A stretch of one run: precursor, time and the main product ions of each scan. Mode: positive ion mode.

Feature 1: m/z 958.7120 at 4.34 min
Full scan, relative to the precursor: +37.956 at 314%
(136.9408,20) (234.9109,20)
(305.9962,20) (332.8966,100)
(332.9069,20) (334.8994,40)
(403.9421,20) (528.8397,40)
(528.8494,40) (530.8549,40)
(602.7745,40) (604.7875,40)
(628.8041,60) (628.8428,40)
(702.7129,60) (702.7278,40)
(702.7799,40) (896.7533,40)

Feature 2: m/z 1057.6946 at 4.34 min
(234.9045,50) (234.9196,50)
(332.8864,100) (334.8866,50)
(403.9817,50) (432.8684,50)
(437.9470,50) (528.8494,100)
(530.8517,100) (531.8299,50)
(565.7891,50) (599.8903,50)
(626.8148,50) (702.7576,50)
(799.7076,50) (899.7098,50)

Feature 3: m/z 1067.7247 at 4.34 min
(234.9239,25) (332.8864,75)
(332.9094,50) (403.9648,25)
(528.8462,75) (626.7936,75)
(626.8429,75) (673.8555,50)
(675.8231,100) (675.8633,50)
(771.8398,50) (773.8047,75)
(811.7537,50) (822.7809,50)
(871.8652,50) (920.7162,50)
(1018.7453,50) (1018.7812,50)

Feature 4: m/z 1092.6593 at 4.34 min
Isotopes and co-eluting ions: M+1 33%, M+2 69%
(332.8915,24) (504.7863,24)
(530.8419,35) (602.7538,65)
(602.7745,88) (602.8435,47)
(626.8253,35) (697.8898,35)
(698.8961,35) (698.9296,35)
(699.8735,59) (700.7512,59)
(700.7809,47) (700.9073,47)
(700.9409,35) (798.7106,47)
(798.7502,100) (896.7112,35)

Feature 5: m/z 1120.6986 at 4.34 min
(332.8864,22) (332.9120,22)
(334.8763,15) (432.8684,22)
(528.8559,22) (530.8225,22)
(530.8257,22) (530.8517,37)
(532.8447,30) (626.8358,47)
(628.8146,100) (630.8459,50)
(726.7783,22) (726.8047,22)
(728.7875,30) (824.7855,30)
(826.7762,37) (924.7543,22)

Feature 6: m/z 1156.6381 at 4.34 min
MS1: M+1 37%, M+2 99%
(530.8776,9) (568.7779,14)
(568.7980,9) (666.7176,9)
(666.7394,27) (666.7611,32)
(666.8120,9) (764.7276,45)
(802.7307,9) (862.6947,100)
(862.7648,56) (862.7896,14)
(898.7153,9) (960.6669,75)
(960.7758,19) (1058.6244,9)
(1058.7159,14) (1058.7433,14)

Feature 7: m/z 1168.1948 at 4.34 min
(234.9174,50) (332.8992,100)
(403.9732,100) (528.8397,50)
(529.8258,50) (530.8096,50)
(530.8517,100) (626.8148,50)
(626.8464,100) (628.8076,50)
(628.8464,100) (630.7966,100)
(630.8212,50) (873.8289,50)
(874.6432,50) (920.7077,50)
(922.7726,50) (972.6642,100)

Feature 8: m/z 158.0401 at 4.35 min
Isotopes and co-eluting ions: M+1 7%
(40.8348,5) (40.9597,100)
(114.0506,5)

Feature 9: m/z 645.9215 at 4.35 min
(136.9407,12) (156.0441,100)
(176.8669,4) (176.8744,8)
(178.8666,4) (208.0096,8)
(208.0238,8) (209.9985,4)
(210.0189,8) (234.9065,12)
(234.9237,4) (236.9138,8)
(254.0132,4) (281.0032,15)
(281.0197,12) (332.8887,4)
(332.9092,8) (379.0547,8)

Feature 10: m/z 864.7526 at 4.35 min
(176.8707,18) (234.9216,26)
(372.8046,18) (372.8264,44)
(372.8453,35) (374.8260,35)
(374.8451,26) (470.8068,66)
(472.7939,92) (510.7612,18)
(568.7609,44) (568.7910,44)
(568.8145,18) (570.7566,35)
(570.7902,100) (608.6985,26)
(668.7361,44) (668.7943,44)

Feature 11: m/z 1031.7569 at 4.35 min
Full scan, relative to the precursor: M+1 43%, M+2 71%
(332.8862,6) (403.9730,6)
(443.8894,6) (470.8007,12)
(530.8384,6) (541.8903,23)
(568.7709,12) (639.8316,12)
(639.8494,18) (666.7354,18)
(666.7644,12) (737.7941,82)
(737.8361,100) (764.7116,12)
(764.7388,12) (764.7621,12)
(835.7945,69) (933.7623,18)

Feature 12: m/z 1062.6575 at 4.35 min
(528.8782,22) (599.9209,33)
(668.7507,33) (668.7834,33)
(670.7690,33) (670.9692,33)
(670.9911,44) (697.8782,44)
(697.9153,33) (766.7297,73)
(766.7531,33) (768.7311,44)
(768.7466,55) (768.9181,33)
(768.9493,54) (768.9765,100)
(864.6971,33) (866.7810,33)

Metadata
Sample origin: Homo sapiens
MS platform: ABI Sciex 6600 TripleTOF
Run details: genotype: wild type; strain: PLC/PRF/5 (PLC) hepatocellular carcinoma cell line; material: Cultured cells; chromatography: HILIC; ACQUITY UPLC BEH Amide (100 x 2.1mm,1.7um)
Title: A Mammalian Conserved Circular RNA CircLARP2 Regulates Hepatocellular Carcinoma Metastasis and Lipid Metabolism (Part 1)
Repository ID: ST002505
